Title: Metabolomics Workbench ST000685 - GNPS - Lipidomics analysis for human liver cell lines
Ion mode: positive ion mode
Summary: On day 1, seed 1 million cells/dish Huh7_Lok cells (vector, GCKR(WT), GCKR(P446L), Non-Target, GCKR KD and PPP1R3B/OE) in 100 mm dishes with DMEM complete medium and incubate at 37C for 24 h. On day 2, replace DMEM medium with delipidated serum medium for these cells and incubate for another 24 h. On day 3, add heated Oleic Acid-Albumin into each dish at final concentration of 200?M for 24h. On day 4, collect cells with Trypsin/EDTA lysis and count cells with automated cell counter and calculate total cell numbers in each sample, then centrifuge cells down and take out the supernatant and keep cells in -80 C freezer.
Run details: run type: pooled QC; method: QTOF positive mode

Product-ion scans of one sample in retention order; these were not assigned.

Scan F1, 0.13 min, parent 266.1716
mz = [59.0495, 69.0679, 115.0752, 149.0189, 150.0219, 164.9999, 192.0673, 205.0798, 206.0835, 231.1510]
abundance = [10, 5, 5, 72, 100, 12, 7, 6, 16, 12]

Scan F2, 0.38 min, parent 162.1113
mz = [58.0675, 59.0771, 60.0837, 61.0300, 80.9463, 102.0919, 103.0341, 103.0415, 120.9646, 162.1120]
abundance = [11, 10, 12, 3, 4, 42, 2, 11, 29, 100]

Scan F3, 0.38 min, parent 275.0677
mz = [80.9502, 80.9597, 114.8943, 116.8899, 135.0013, 192.9683, 193.0254, 217.0824, 246.1824, 275.0661]
abundance = [6, 4, 11, 8, 34, 5, 6, 5, 4, 100]

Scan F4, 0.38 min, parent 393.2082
mz = [112.8951, 114.8928, 136.9397, 252.8565, 260.9268, 276.9019, 292.8752, 294.8734, 294.9279, 393.2095]
abundance = [18, 25, 9, 7, 3, 4, 4, 33, 14, 100]

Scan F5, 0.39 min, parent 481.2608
mz = [136.9395, 202.9686, 218.9428, 234.9174, 284.9712, 300.9466, 316.9208, 382.9508, 398.9240, 481.2635]
abundance = [100, 6, 74, 19, 7, 66, 76, 15, 10, 22]

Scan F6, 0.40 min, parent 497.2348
mz = [136.9395, 218.9423, 234.9169, 300.9461, 316.9200, 332.8941, 398.9224, 414.8934, 497.2358]
abundance = [34, 21, 16, 9, 29, 6, 9, 2, 100]

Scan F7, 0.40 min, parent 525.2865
mz = [114.8920, 136.9387, 263.0419, 278.8970, 278.9551, 344.9729, 360.9577, 442.9042, 442.9622, 525.2874]
abundance = [7, 5, 6, 18, 7, 6, 21, 8, 6, 100]

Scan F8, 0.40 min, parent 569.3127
mz = [136.9386, 291.0429, 307.0117, 387.0825, 389.0158, 471.0180, 471.1183, 471.8881, 486.9931, 569.3117]
abundance = [9, 11, 100, 12, 23, 46, 9, 15, 19, 86]

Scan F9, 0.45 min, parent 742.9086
mz = [136.9393, 218.9424, 300.9454, 316.9191, 464.9499, 480.9243, 562.9280, 578.9024, 644.9285, 742.9097]
abundance = [18, 18, 46, 34, 32, 40, 65, 37, 23, 100]

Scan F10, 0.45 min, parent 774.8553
mz = [234.9154, 300.9454, 316.9190, 332.8926, 480.9270, 496.8990, 578.9014, 594.8760, 676.8771, 774.8600]
abundance = [24, 23, 67, 24, 25, 56, 49, 70, 46, 100]

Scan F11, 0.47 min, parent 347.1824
mz = [136.9414, 136.9750, 138.9695, 151.1005, 166.9500, 265.0602, 265.1390, 285.0264, 315.1404, 347.1832]
abundance = [5, 4, 4, 4, 18, 6, 6, 5, 5, 100]

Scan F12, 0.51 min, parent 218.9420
mz = [98.9755, 119.0849, 121.1008, 133.1004, 136.9399, 158.9940, 159.0327, 177.0433, 203.1421, 218.9427]
abundance = [33, 4, 4, 6, 100, 4, 11, 3, 32, 12]

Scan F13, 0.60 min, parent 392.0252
mz = [85.0299, 149.0223, 150.0284, 292.2024, 308.1959, 332.0439, 357.2393, 374.2464, 375.2485, 376.2593]
abundance = [2, 9, 4, 7, 8, 5, 3, 6, 6, 100]

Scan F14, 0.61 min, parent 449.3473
mz = [74.0976, 293.1893, 302.1897, 337.0226, 376.2601, 403.3424, 413.3063, 431.3515, 449.3495]
abundance = [22, 1, 1, 1, 11, 1, 1, 1, 100]

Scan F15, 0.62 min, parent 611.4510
mz = [203.1438, 219.1740, 376.2587, 555.1045, 593.3077, 611.4526]
abundance = [2, 36, 54, 3, 2, 100]

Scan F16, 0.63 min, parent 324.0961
mz = [149.0225, 150.1261, 175.1205, 203.1433, 219.1709, 280.1790, 294.1947, 306.2426, 307.2655, 324.0990]
abundance = [5, 13, 50, 10, 13, 76, 17, 5, 8, 100]

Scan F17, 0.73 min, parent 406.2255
mz = [175.0157, 176.0179, 177.0204, 276.0699, 277.0728, 331.1302, 332.1339, 333.1360, 389.1978, 406.2285]
abundance = [9, 8, 6, 3, 7, 3, 23, 56, 100, 7]

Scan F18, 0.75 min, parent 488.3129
mz = [60.0822, 102.0938, 102.1285, 175.0150, 331.1298, 387.1932, 488.3128]
abundance = [1, 2, 68, 4, 17, 26, 100]

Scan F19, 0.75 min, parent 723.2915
mz = [337.1045, 337.2387, 409.1747, 723.2891]
abundance = [100, 3, 22, 33]

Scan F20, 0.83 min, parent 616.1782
mz = [230.2474, 498.1504, 557.1640, 616.1769]
abundance = [48, 1, 13, 100]

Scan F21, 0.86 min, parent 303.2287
mz = [119.0842, 131.0843, 163.0737, 164.0772, 220.9695, 247.0773, 267.2061, 285.1874, 285.2199, 303.2315]
abundance = [7, 8, 9, 11, 9, 7, 8, 7, 12, 100]

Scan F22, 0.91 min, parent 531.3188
mz = [59.0621, 307.1861, 331.1311, 387.1954, 473.2631, 475.1540, 531.3195]
abundance = [11, 1, 1, 1, 1, 1, 100]

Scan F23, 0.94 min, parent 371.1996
mz = [59.0624, 101.0593, 129.0539, 175.0158, 231.0770, 259.0749, 268.2616, 315.1352, 353.2527, 371.1984]
abundance = [5, 4, 17, 41, 7, 11, 9, 94, 12, 100]

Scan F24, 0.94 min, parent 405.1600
mz = [175.0150, 261.1122, 293.0338, 331.1275, 332.1323, 349.0968, 387.2930, 387.3123, 388.1977, 405.1588]
abundance = [26, 5, 29, 11, 28, 100, 6, 5, 41, 69]

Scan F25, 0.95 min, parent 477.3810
mz = [60.0825, 88.1184, 102.1274, 125.0035, 250.1812, 261.1261, 376.2744, 421.1153, 459.3929, 477.3768]
abundance = [1, 1, 17, 1, 1, 2, 2, 3, 2, 100]

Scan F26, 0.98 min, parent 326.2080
mz = [69.0710, 133.1077, 161.0941, 266.1752, 291.1994, 308.2250, 309.1995, 309.2226, 309.2542, 326.2078]
abundance = [7, 3, 9, 19, 9, 4, 9, 20, 4, 100]

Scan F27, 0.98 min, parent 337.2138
mz = [59.0622, 81.0694, 221.1203, 234.9557, 277.1753, 277.2199, 301.2210, 319.2270, 319.2598, 337.2163]
abundance = [5, 3, 3, 2, 3, 4, 3, 5, 3, 100]

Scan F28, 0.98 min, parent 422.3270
mz = [85.0289, 95.0877, 175.0137, 293.0328, 349.0959, 376.2602, 377.2705, 405.1586, 405.1931, 422.3251]
abundance = [3, 2, 2, 6, 31, 2, 2, 28, 2, 100]

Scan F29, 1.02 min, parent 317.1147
mz = [71.0849, 98.9747, 256.9655, 258.2523, 268.2004, 274.9756, 282.2508, 292.9792, 300.2634, 317.1147]
abundance = [5, 7, 28, 12, 6, 8, 27, 9, 17, 100]

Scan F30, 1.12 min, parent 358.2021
mz = [98.9757, 205.0852, 229.0406, 256.9633, 274.9725, 309.2048, 309.2368, 313.1440, 341.0914, 358.1990]
abundance = [11, 16, 10, 94, 22, 13, 15, 24, 100, 46]
